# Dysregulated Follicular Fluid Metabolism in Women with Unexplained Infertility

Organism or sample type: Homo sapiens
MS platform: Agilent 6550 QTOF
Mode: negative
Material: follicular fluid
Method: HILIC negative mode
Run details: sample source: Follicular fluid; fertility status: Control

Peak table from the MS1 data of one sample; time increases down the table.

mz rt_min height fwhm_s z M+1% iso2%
202.917 2.27 9.8e2 15 - - -
330.874 2.27 7.5e2 8 - - -
250.894 2.27 5.3e2 23 - - -
394.720 2.27 5.2e2 6 - - -
330.721 2.27 4.0e2 8 - - -
374.720 2.27 3.9e2 10 - - -
297.977 2.27 3.7e2 22 - - -
283.264 2.29 7.0e2 15 - - -
222.807 2.29 6.0e2 9 - - -
182.896 2.29 5.6e2 13 - - -
332.721 2.29 5.1e2 20 - - -
140.866 2.33 8.2e2 84 - - -
152.903 2.33 8.0e2 80 - - -
266.834 2.33 7.4e2 17 - - -
183.886 2.33 6.9e2 14 - - -
296.831 2.33 5.9e2 11 - - -
209.834 2.33 5.8e2 33 - - -
230.954 2.33 5.7e2 48 - - -
128.877 2.33 5.0e2 14 - - -
315.846 2.33 4.9e2 12 - - -
332.844 2.33 4.8e2 12 - - -
373.905 2.33 4.0e2 14 - - -
398.714 2.33 3.4e2 22 - - -
337.907 2.34 6.4e2 61 - - -
324.812 2.34 6.0e2 11 - - -
193.860 2.34 5.8e2 51 - - -
280.916 2.34 5.6e2 16 - - -
308.818 2.34 5.5e2 11 - - -
296.977 2.34 4.8e2 23 - - -
363.053 2.34 4.7e2 58 - - -
354.836 2.34 4.1e2 12 - - -
125.022 2.34 3.5e2 9 - - -
311.882 2.38 8.7e2 52 - - -
330.725 2.38 6.1e2 21 - - -
210.951 2.38 5.5e2 13 - - -
410.730 2.38 4.1e2 9 - - -
104.909 2.42 8.7e2 100 - - -
256.820 2.42 8.2e2 16 - - -
190.860 2.42 6.2e2 23 - - -
240.867 2.42 5.9e2 10 - - -
240.911 2.42 4.5e2 14 - - -
394.786 2.42 3.9e2 12 - - -
276.823 2.44 9.8e2 68 - - -
158.845 2.44 9.6e2 41 - - -
208.916 2.44 8.2e2 63 - - -
296.747 2.44 6.9e2 29 - - -
255.229 2.44 5.7e2 29 - - -
304.946 2.44 4.2e2 12 - - -
346.810 2.44 4.1e2 12 - - -
234.877 2.44 3.3e2 9 - - -
196.890 2.45 8.5e2 14 - - -
133.012 2.45 7.0e2 15 - - -
150.981 2.45 6.0e2 43 - - -
120.937 2.45 5.7e2 18 - - -
322.729 2.45 4.3e2 12 - - -
280.817 2.45 4.2e2 10 - - -
111.006 2.45 3.9e2 9 - - -
292.748 2.45 3.9e2 26 - - -
162.018 2.47 7.1e2 13 - - -
206.973 2.47 5.7e2 39 - - -
126.878 2.47 5.1e2 6 - - -
392.726 2.47 4.3e2 11 - - -
317.835 2.47 3.8e2 13 - - -
153.913 2.47 3.8e2 16 - - -
286.950 2.47 3.2e2 13 - - -
148.898 2.49 9.3e2 73 - - -
322.851 2.49 6.1e2 14 - - -
203.798 2.49 6.0e2 31 - - -
161.946 2.49 5.3e2 31 - - -
189.870 2.49 4.7e2 23 - - -
335.929 2.49 4.7e2 20 - - -
163.002 2.49 4.2e2 20 - - -
260.787 2.49 3.6e2 34 - - -
169.013 2.52 9.4e2 142 - - -
178.824 2.52 6.6e2 15 - - -
236.829 2.52 6.0e2 26 - - -
262.847 2.52 5.2e2 10 - - -
140.918 2.52 4.8e2 26 - - -
127.004 2.52 4.4e2 17 - - -
412.789 2.52 3.7e2 13 - - -
366.763 2.52 3.5e2 12 - - -
261.891 2.52 2.9e2 16 - - -
157.932 2.52 2.6e2 12 - - -
192.887 2.54 7.5e2 12 - - -
201.884 2.54 6.0e2 25 - - -
247.857 2.54 4.5e2 31 - - -
101.939 2.54 3.0e2 12 - - -
192.871 2.57 8.2e2 17 - - -
231.867 2.57 6.6e2 29 - - -
328.879 2.57 5.8e2 86 - - -
208.995 2.57 5.8e2 7 - - -
243.960 2.57 5.6e2 49 - - -
276.920 2.57 4.2e2 71 - - -
324.753 2.57 3.8e2 13 - - -
224.839 2.57 3.6e2 20 - - -
396.867 2.57 3.2e2 12 - - -
298.979 2.61 7.8e2 127 - - -
334.786 2.61 5.7e2 17 - - -
228.960 2.61 5.2e2 38 - - -
185.056 2.63 9.6e2 10 - - -
196.893 2.63 9.3e2 97 - - -
208.867 2.63 7.6e2 18 - - -
332.722 2.63 6.3e2 39 - - -
350.789 2.63 6.2e2 41 - - -
101.924 2.63 5.4e2 61 - - -
384.032 2.63 3.5e2 15 - - -
252.819 2.67 6.6e2 26 - - -
306.759 2.67 5.8e2 15 - - -
354.784 2.67 5.5e2 17 - - -
318.876 2.67 5.4e2 13 - - -
114.988 2.67 4.8e2 53 - - -
252.989 2.67 4.6e2 14 - - -
373.899 2.67 4.4e2 30 - - -
268.829 2.67 4.2e2 18 - - -
308.752 2.67 4.1e2 9 - - -
167.836 2.68 9.1e2 54 - - -
200.917 2.68 9.0e2 24 - - -
310.879 2.68 8.9e2 27 - - -
318.851 2.68 8.9e2 20 - - -
256.817 2.68 8.9e2 78 - - -
161.846 2.68 8.6e2 45 - - -
202.917 2.68 7.9e2 7 - - -
294.748 2.68 6.6e2 52 - - -
313.879 2.68 6.2e2 62 - - -
168.948 2.68 5.8e2 48 - - -
165.902 2.68 5.6e2 59 - - -
131.071 2.68 5.5e2 24 - - -
160.976 2.68 4.8e2 23 - - -
330.872 2.68 4.6e2 21 - - -
294.881 2.68 3.9e2 23 - - -
278.821 2.72 7.9e2 71 - - -
192.890 2.72 6.9e2 13 - - -
278.920 2.72 6.9e2 22 - - -
172.888 2.72 5.4e2 14 - - -
290.853 2.72 4.5e2 19 - - -
239.902 2.73 9.8e2 33 - - -
264.841 2.73 6.3e2 23 - - -
161.948 2.73 5.4e2 46 - - -
120.935 2.73 4.8e2 23 - - -
253.827 2.73 4.1e2 20 - - -
412.721 2.73 3.9e2 14 - - -
344.812 2.73 3.6e2 13 - - -
208.988 2.77 4.5e2 12 - - -
260.814 2.77 4.1e2 10 - - -
317.099 2.77 3.4e2 28 - - -
187.872 2.81 8.9e2 48 - - -
238.879 2.81 6.7e2 17 - - -
255.232 2.81 6.6e2 40 - - -
304.916 2.81 6.0e2 34 - - -
268.868 2.81 4.1e2 16 - - -
104.925 2.83 9.2e2 44 - - -
161.926 2.83 6.8e2 50 - - -
248.907 2.83 6.5e2 31 - - -
332.788 2.83 6.1e2 12 - - -
171.018 2.83 5.0e2 11 - - -
262.841 2.83 4.8e2 14 - - -
306.864 2.83 3.9e2 11 - - -
304.762 2.83 3.8e2 9 - - -
310.821 2.84 8.4e2 17 - - -
352.786 2.84 6.5e2 41 - - -
235.927 2.84 5.2e2 20 - - -
334.844 2.84 4.4e2 11 - - -
148.862 2.84 4.3e2 12 - - -
151.898 2.84 4.2e2 24 - - -
244.907 2.84 3.4e2 6 - - -
277.921 2.84 3.4e2 33 - - -
320.733 2.84 3.1e2 10 - - -
286.950 2.84 2.9e2 13 - - -
159.859 2.86 9.2e2 91 - - -
141.889 2.86 5.9e2 30 - - -
316.877 2.86 5.4e2 32 - - -
182.897 2.86 4.9e2 11 - - -
336.718 2.86 4.0e2 17 - - -
414.781 2.86 3.6e2 6 - - -
261.813 2.86 3.5e2 28 - - -
264.991 2.86 3.5e2 16 - - -
425.077 2.88 7.2e2 11 - - -
283.264 2.88 6.9e2 41 - - -
254.989 2.88 5.8e2 66 - - -
324.850 2.88 4.7e2 25 - - -
272.874 2.88 4.2e2 31 - - -
348.793 2.88 4.2e2 12 - - -
133.011 2.88 4.1e2 13 - - -
230.881 2.88 3.7e2 11 - - -
203.798 2.91 7.0e2 59 - - -
217.811 2.91 5.5e2 49 - - -
186.938 2.91 5.2e2 29 - - -
241.892 2.91 4.8e2 20 - - -
254.816 2.91 4.7e2 17 - - -
293.879 2.91 3.9e2 11 - - -
258.812 2.94 8.8e2 10 - - -
179.840 2.94 8.4e2 38 - - -
200.852 2.94 8.2e2 61 - - -
231.863 2.94 7.6e2 14 - - -
633.086 2.94 5.6e2 196 - - -
240.870 2.94 5.2e2 16 - - -
300.800 2.94 5.1e2 36 - - -
225.795 2.94 4.8e2 14 - - -
315.875 2.94 2.9e2 17 - - -
214.807 2.94 2.6e2 11 - - -
